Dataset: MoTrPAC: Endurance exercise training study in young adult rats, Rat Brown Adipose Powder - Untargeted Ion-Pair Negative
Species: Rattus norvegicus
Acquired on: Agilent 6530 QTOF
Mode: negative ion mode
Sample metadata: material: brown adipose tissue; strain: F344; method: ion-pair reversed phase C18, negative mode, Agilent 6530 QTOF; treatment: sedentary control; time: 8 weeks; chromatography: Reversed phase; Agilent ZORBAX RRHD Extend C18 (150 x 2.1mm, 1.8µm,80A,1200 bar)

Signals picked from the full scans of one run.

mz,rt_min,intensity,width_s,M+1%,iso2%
385.271,15.30,5.3e3,6,-,-
505.425,15.30,4.5e3,4,-,-
970.135,15.30,3.0e3,4,-,-
854.554,15.30,2.9e3,5,-,-
857.530,15.30,2.9e3,5,-,-
520.305,15.30,2.6e3,5,-,-
1134.656,15.31,8.3e3,6,48,23
527.408,15.31,7.7e3,4,38,-
530.304,15.31,5.0e3,6,-,-
1131.681,15.31,4.9e3,6,67,-
806.503,15.31,4.4e3,9,-,-
718.352,15.31,2.9e3,8,36,-
477.392,15.33,1.3e4,5,-,-
804.536,15.33,9.4e3,5,43,-
807.509,15.33,7.9e3,6,43,-
904.568,15.33,5.4e3,6,-,-
983.994,15.33,5.3e3,118,-,-
391.208,15.33,4.0e3,4,-,-
394.182,15.33,3.9e3,6,-,-
820.516,15.33,3.3e3,8,-,-
535.299,15.33,2.9e3,4,-,-
1004.337,15.35,1.1e4,8,40,17
1045.666,15.35,1.1e4,5,57,24
950.385,15.35,9.0e3,6,50,19
608.355,15.35,4.8e3,8,-,-
143.991,15.35,4.2e3,19,-,-
353.217,15.35,3.8e3,10,-,-
724.302,15.35,3.5e3,8,-,-
721.327,15.35,3.4e3,8,34,-
982.671,15.35,3.1e3,6,74,-
1067.647,15.35,2.9e3,12,-,-
389.266,15.35,2.4e3,4,-,-
979.695,15.35,2.3e3,5,72,-
812.253,15.36,1.1e4,5,36,-
413.291,15.36,9.8e3,5,-,-
484.364,15.36,7.4e3,6,38,-
1094.650,15.36,7.3e3,4,68,27
572.317,15.36,7.2e3,7,30,20
897.231,15.36,6.0e3,5,-,-
401.266,15.36,3.9e3,5,-,-
487.340,15.36,3.8e3,6,-,-
265.217,15.36,3.6e3,6,-,-
381.247,15.36,3.6e3,14,-,-
424.343,15.36,2.4e3,6,-,-
684.298,15.38,6.4e3,5,-,-
1143.582,15.38,5.7e3,7,64,24
363.222,15.38,3.8e3,4,-,-
547.323,15.38,3.3e3,7,38,-
569.342,15.38,2.9e3,7,52,-
602.339,15.38,2.8e3,5,-,-
541.290,15.40,9.6e3,5,34,-
966.639,15.40,5.9e3,4,64,-
1064.553,15.40,5.7e3,4,51,-
1075.692,15.40,5.5e3,5,60,-
645.277,15.40,5.5e3,5,-,-
391.225,15.40,3.4e3,3,-,-
598.371,15.40,2.9e3,7,-,-
585.411,15.40,2.8e3,4,-,-
1052.335,15.40,2.6e3,9,62,34
403.283,15.40,2.5e3,4,-,-
979.576,15.41,1.1e4,5,51,-
733.227,15.41,1.0e4,7,30,9
662.365,15.41,9.0e3,6,42,-
1101.707,15.41,4.3e3,5,-,-
609.354,15.41,4.2e3,7,40,-
622.373,15.41,4.1e3,5,-,-
1007.611,15.41,3.2e3,4,44,-
1149.530,15.41,3.0e3,5,51,-
613.288,15.41,2.8e3,6,-,-
665.340,15.43,1.1e4,6,34,13
729.386,15.43,8.1e3,5,41,-
435.252,15.43,7.6e3,7,-,-
1163.646,15.43,6.7e3,7,56,24
1169.597,15.43,6.0e3,6,61,23
1189.661,15.43,5.5e3,5,77,29
506.324,15.43,4.9e3,5,-,-
754.501,15.43,3.3e3,4,-,-
566.350,15.43,3.0e3,6,-,-
833.524,15.43,2.6e3,6,-,-
838.269,15.45,1.3e4,6,29,-
753.291,15.45,1.2e4,6,25,10
524.305,15.45,6.6e3,5,-,-
923.247,15.45,6.3e3,6,43,-
633.352,15.45,6.0e3,6,28,-
498.247,15.45,5.7e3,6,28,-
420.198,15.45,5.2e3,6,-,-
818.204,15.45,4.9e3,8,-,-
417.225,15.45,4.5e3,5,21,-
435.128,15.45,4.0e3,5,-,-
630.377,15.45,3.9e3,5,39,-
856.567,15.45,3.1e3,4,-,-
903.181,15.45,2.8e3,7,-,-
859.544,15.45,2.7e3,4,72,-
821.434,15.46,7.1e3,5,61,20
1008.224,15.46,4.7e3,5,-,-
1093.202,15.46,3.1e3,4,-,-
828.517,15.46,3.1e3,4,-,-
494.329,15.46,2.6e3,11,-,-
511.305,15.48,1.1e4,5,34,-
283.245,15.48,1.0e4,4,-,-
315.233,15.48,5.9e3,5,24,-
494.214,15.48,4.0e3,6,-,-
415.282,15.48,3.9e3,3,-,-
491.240,15.48,3.3e3,5,-,-
509.146,15.48,2.8e3,4,-,-
984.149,15.48,2.8e3,4,-,-
497.189,15.48,2.6e3,4,-,-
949.542,15.50,1.2e4,4,47,-
1179.630,15.50,5.4e3,7,59,24
1100.604,15.50,4.0e3,8,63,-
875.526,15.51,4.5e3,5,-,-
514.243,15.51,3.1e3,6,-,-
241.217,15.53,1.2e4,5,-,-
766.301,15.53,6.5e3,6,-,-
763.326,15.53,5.7e3,5,45,-
576.356,15.53,3.0e3,5,60,-
483.300,15.55,1.2e4,5,30,13
527.326,15.55,8.4e3,5,36,-
1058.592,15.55,7.9e3,5,49,-
743.446,15.55,4.6e3,8,53,-
499.279,15.55,4.5e3,6,-,-
518.287,15.55,4.1e3,5,-,-
449.270,15.55,3.0e3,5,-,-
653.453,15.55,2.4e3,5,-,-
939.230,15.56,1.3e4,9,29,11
824.582,15.56,1.0e4,6,42,-
615.378,15.56,5.1e3,5,-,-
1078.656,15.56,3.6e3,5,-,-
1010.521,15.56,2.8e3,4,46,-
747.457,15.56,2.4e3,5,-,-
538.350,15.58,1.2e4,6,28,9
470.214,15.58,1.1e4,6,22,-
782.570,15.58,9.3e3,4,41,-
467.239,15.58,8.1e3,6,27,-
606.238,15.58,7.2e3,6,31,-
504.309,15.58,6.2e3,7,31,-
1024.207,15.58,6.2e3,9,34,-
714.432,15.58,5.9e3,4,51,-
1109.183,15.58,4.9e3,5,39,-
659.404,15.58,4.5e3,5,35,-
691.216,15.58,4.5e3,6,-,-
711.457,15.58,4.5e3,4,50,-
955.676,15.58,3.9e3,4,70,-
776.193,15.58,3.5e3,5,-,-
1194.162,15.58,3.3e3,3,-,-
626.337,15.58,3.1e3,7,-,-
762.504,15.58,2.4e3,4,-,-
703.431,15.58,2.4e3,5,48,-
473.188,15.60,8.2e3,5,24,-
485.144,15.60,6.6e3,5,24,37
737.486,15.60,4.6e3,5,47,-
625.337,15.60,4.2e3,6,-,-
812.253,15.60,4.0e3,12,163,-
482.169,15.60,3.2e3,5,-,-
708.396,15.60,2.4e3,8,-,-
796.259,15.60,2.3e3,5,-,-
466.295,15.61,1.3e4,5,33,-
631.258,15.61,1.3e4,5,-,-
609.351,15.61,9.7e3,6,42,-
716.237,15.61,8.9e3,5,-,-
475.246,15.61,8.3e3,5,29,-
801.215,15.61,5.7e3,6,-,-
594.341,15.61,5.0e3,6,-,-
606.377,15.61,4.9e3,6,31,-
358.296,15.61,4.5e3,5,-,-
886.191,15.61,4.0e3,6,-,-
971.170,15.61,3.2e3,4,-,-
520.312,15.61,2.6e3,7,-,-
546.283,15.63,6.1e3,6,-,-
596.283,15.63,5.7e3,5,-,-
681.258,15.63,2.9e3,7,-,-
813.579,15.63,2.5e3,7,-,-
560.225,15.63,2.5e3,5,-,-
656.314,15.65,7.9e3,7,26,9
887.188,15.65,6.4e3,7,28,-
826.271,15.65,5.4e3,8,38,-
741.292,15.65,3.4e3,8,42,-
758.570,15.65,3.1e3,5,51,-
402.298,15.65,3.0e3,28,39,-
996.225,15.65,2.8e3,7,47,-
717.233,15.66,1.4e4,7,26,-
774.565,15.66,1.3e4,6,51,19
461.144,15.66,9.9e3,8,27,42
802.210,15.66,9.3e3,7,33,11
764.523,15.66,8.3e3,4,54,23
544.299,15.66,7.9e3,4,33,-
972.165,15.66,5.7e3,7,30,-
800.580,15.66,5.7e3,6,52,-
680.296,15.66,5.7e3,6,-,-
748.438,15.66,4.8e3,5,33,-
911.247,15.66,4.1e3,7,34,-
1057.143,15.66,3.9e3,7,31,-
745.462,15.66,3.7e3,4,-,-
966.684,15.66,3.2e3,4,-,-
846.525,15.66,2.8e3,4,-,-
870.582,15.66,2.8e3,4,-,-
1081.202,15.66,2.7e3,7,-,-
666.433,15.68,1.4e4,5,43,16
449.188,15.68,9.2e3,7,24,-
601.481,15.68,8.5e3,5,38,-
